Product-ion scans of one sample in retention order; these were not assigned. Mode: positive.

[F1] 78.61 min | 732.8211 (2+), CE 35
590.2772 <100>

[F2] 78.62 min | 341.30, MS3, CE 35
137.1076 <2> 221.1211 <4>
238.4899 <3> 239.1194 <100>

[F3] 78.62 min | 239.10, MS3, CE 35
124.4730 <36> 125.1043 <16>
138.9619 <100> 164.9377 <57>
221.1896 <32>

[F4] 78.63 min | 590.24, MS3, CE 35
447.8396 <100> 467.6750 <3>

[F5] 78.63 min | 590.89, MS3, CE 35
447.8221 <100>

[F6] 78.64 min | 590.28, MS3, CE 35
447.7817 <100> 467.8068 <2>

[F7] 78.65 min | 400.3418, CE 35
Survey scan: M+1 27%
137.1732 <3> 239.1363 <31>
287.2607 <10> 322.7664 <3>
341.3504 <100>

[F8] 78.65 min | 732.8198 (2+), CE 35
590.3578 <100>

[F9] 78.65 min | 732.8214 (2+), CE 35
590.2363 <100>

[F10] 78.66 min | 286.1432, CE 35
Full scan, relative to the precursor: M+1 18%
134.9801 <3> 136.0062 <2>
201.0134 <34> 202.0486 <100>
203.0291 <69>

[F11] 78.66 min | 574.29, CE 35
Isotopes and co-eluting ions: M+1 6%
175.8560 <11> 287.9919 <97>
289.2250 <100> 311.1919 <30>
366.1580 <84> 403.4540 <11>
444.6926 <16> 450.7197 <15>
487.9590 <23> 492.2747 <14>
538.7773 <13> 545.2260 <8>
555.6000 <19> 556.8660 <45>
558.3560 <12> 559.3981 <35>

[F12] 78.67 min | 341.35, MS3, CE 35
123.0968 <2> 124.9122 <3>
220.7897 <8> 239.1076 <100>
257.2572 <4>

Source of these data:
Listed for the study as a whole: food metagenome, blank sample
Mass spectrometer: LTQ-FT (Thermo Fisher Scientific)
Sample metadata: organism: food metagenome; food: Pork sausage Vienna
Dataset: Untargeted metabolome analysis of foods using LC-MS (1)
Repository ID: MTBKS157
